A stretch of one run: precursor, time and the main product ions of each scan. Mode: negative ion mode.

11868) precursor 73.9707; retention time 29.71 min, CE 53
54.5672 <96>; 54.4248 <100>; 51.6021 <91>

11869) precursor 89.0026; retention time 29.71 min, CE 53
87.0093 <100>; 72.9932 <29>; 71.0139 <97>

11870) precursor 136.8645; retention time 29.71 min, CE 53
110.7201 <92>; 110.6927 <94>; 99.8517 <96>; 80.2693 <98>
70.7644 <87>; 69.3414 <88>; 68.8440 <93>; 68.2727 <96>
67.5744 <100>; 59.1930 <72>; 58.8216 <72>

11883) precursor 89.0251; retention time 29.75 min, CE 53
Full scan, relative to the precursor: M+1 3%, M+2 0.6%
89.0251 <100>; 87.0094 <2>; 71.0141 <4>

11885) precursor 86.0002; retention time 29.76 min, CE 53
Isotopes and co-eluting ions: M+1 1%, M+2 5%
86.0003 <100>; 80.6504 <31>; 69.6547 <32>; 67.3485 <28>
66.8766 <29>; 56.7367 <27>; 55.7724 <25>; 54.9022 <28>
52.4038 <25>; 52.2917 <25>

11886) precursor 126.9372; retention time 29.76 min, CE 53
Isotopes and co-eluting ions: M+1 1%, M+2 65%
82.9465 <100>; 78.4180 <42>; 77.0499 <52>; 72.7000 <45>
67.5713 <40>; 65.3616 <45>

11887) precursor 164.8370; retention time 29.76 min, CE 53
162.6614 <100>; 136.9509 <91>; 70.4619 <80>; 70.4133 <84>
59.7796 <75>; 59.6738 <83>; 57.2005 <77>

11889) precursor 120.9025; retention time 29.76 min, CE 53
68.2401 <93>; 58.9133 <91>; 54.5584 <87>; 52.5498 <94>
51.1370 <100>

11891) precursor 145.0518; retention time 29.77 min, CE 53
136.9194 <86>; 89.1172 <100>; 81.4184 <75>; 80.8672 <81>
66.1924 <73>; 53.2571 <77>; 51.5256 <73>

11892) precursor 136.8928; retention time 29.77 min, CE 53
136.8926 <74>; 93.0354 <100>; 87.9681 <62>; 57.9868 <52>

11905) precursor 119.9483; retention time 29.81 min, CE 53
91.9850 <7>; 76.8850 <8>; 74.3266 <6>; 61.9883 <100>
54.5259 <6>

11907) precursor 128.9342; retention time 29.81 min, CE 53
71.3305 <90>; 69.9830 <92>; 69.4826 <100>; 56.1840 <89>

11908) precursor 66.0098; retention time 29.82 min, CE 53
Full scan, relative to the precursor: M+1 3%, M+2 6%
66.0097 <100>

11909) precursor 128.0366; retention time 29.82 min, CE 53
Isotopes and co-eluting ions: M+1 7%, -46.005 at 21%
117.6322 <99>; 105.3714 <95>; 94.8028 <89>; 84.4323 <100>
80.1271 <97>; 58.9455 <94>; 54.6377 <73>; 54.3674 <77>
53.1709 <75>

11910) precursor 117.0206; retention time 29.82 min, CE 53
108.0766 <13>; 99.9268 <100>

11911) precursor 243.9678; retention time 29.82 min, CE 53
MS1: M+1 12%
145.3738 <32>; 138.2861 <39>; 113.5126 <37>; 99.9270 <100>
75.3848 <31>; 53.0202 <31>; 50.8610 <24>

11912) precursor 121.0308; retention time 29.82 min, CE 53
85.1649 <76>; 75.8992 <100>; 75.4327 <94>; 63.9297 <81>
59.4992 <74>; 54.0061 <83>

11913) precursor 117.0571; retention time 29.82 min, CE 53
99.9266 <100>; 75.2171 <20>; 73.0296 <26>; 50.5770 <21>

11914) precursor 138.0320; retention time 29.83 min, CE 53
101.7030 <100>; 95.7955 <85>; 91.9733 <99>; 68.8596 <83>
63.7180 <88>; 51.3834 <74>

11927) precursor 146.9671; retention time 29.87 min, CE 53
61.9883 <100>

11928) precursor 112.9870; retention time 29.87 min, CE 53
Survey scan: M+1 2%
106.0620 <34>; 105.9663 <31>; 100.0838 <28>; 92.1116 <30>
91.9731 <40>; 83.0970 <28>; 83.0551 <24>; 78.9843 <29>
77.0689 <24>; 76.0460 <27>; 76.0398 <28>; 68.9959 <100>
64.9157 <32>; 63.0255 <26>; 62.9344 <33>; 59.9540 <27>
51.0168 <23>; 51.0092 <23>

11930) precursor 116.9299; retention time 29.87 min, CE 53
78.6768 <100>; 63.5135 <86>; 53.2636 <75>; 53.1036 <81>

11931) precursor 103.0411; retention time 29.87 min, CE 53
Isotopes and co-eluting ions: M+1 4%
88.5656 <93>; 87.8308 <89>; 87.6308 <81>; 87.2482 <88>
87.1374 <88>; 85.2395 <89>; 81.4653 <96>; 65.7514 <98>
59.7415 <74>; 59.0136 <100>; 57.3254 <73>

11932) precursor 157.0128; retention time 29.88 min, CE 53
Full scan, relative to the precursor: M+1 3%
105.5503 <66>; 91.9759 <63>; 89.0250 <100>; 82.8044 <56>
64.9188 <60>; 54.3474 <63>

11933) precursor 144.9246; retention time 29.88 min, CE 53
126.2224 <97>; 98.0195 <94>; 72.4896 <100>; 64.8326 <93>
52.1358 <89>

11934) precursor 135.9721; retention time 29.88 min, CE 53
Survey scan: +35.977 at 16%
126.2856 <100>; 122.7045 <97>; 108.2024 <94>; 92.9014 <92>
80.2692 <87>; 51.0181 <80>

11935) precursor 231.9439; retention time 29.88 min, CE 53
195.9644 <54>; 114.0621 <47>; 91.9725 <48>; 61.9883 <100>

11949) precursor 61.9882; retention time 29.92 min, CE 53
61.9883 <100>

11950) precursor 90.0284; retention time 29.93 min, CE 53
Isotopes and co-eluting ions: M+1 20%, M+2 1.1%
90.0285 <100>; 86.8810 <16>; 81.4150 <17>; 55.3469 <14>
53.8910 <15>

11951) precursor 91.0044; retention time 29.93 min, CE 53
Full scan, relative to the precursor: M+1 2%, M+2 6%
71.5560 <100>; 59.1544 <98>

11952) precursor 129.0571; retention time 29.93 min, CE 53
80.4927 <92>; 68.6239 <100>; 57.4152 <97>

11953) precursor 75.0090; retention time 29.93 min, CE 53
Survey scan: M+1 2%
75.0090 <100>; 68.5150 <34>; 67.3177 <31>; 63.9146 <37>
60.8568 <33>; 60.3566 <28>; 56.3640 <31>

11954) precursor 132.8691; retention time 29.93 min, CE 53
132.8692 <96>; 116.3124 <90>; 104.6273 <98>; 104.3975 <95>
96.0871 <100>; 91.6363 <82>; 63.6258 <88>; 53.5696 <81>
53.0168 <81>

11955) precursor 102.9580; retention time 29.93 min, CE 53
101.1287 <100>

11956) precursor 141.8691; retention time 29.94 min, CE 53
137.0048 <81>; 122.0179 <78>; 87.9877 <71>; 69.9608 <76>
66.0204 <90>; 59.0231 <100>

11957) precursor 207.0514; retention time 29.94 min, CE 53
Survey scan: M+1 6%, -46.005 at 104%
186.6111 <93>; 106.4705 <89>; 99.7288 <100>; 97.6586 <88>
84.6862 <88>; 61.7681 <78>

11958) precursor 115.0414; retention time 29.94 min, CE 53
109.2032 <100>; 93.2486 <82>; 80.4722 <70>; 68.9470 <85>
60.4071 <78>; 60.0398 <80>; 57.5645 <62>; 54.6871 <66>

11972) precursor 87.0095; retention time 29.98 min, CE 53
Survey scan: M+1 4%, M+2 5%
73.2595 <95>; 71.8463 <97>; 66.8905 <94>; 63.7704 <100>

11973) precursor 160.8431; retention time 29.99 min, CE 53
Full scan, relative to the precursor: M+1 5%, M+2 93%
160.8435 <100>; 92.4717 <54>; 91.4119 <47>; 89.6315 <41>
66.1135 <41>; 53.6197 <45>

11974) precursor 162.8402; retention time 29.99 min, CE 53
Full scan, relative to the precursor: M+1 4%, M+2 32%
162.8404 <100>; 158.1020 <30>; 125.9821 <30>; 123.0644 <28>
64.0282 <28>

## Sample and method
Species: Rattus norvegicus
Acquired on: Thermo Q Exactive Orbitrap
Study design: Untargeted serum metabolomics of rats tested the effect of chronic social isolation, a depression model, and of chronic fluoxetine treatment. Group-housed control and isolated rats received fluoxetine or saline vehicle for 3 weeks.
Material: serum
Dose: 15 mg/kg/day
Treatment: fluoxetine
Time: 3 weeks treatment
Health: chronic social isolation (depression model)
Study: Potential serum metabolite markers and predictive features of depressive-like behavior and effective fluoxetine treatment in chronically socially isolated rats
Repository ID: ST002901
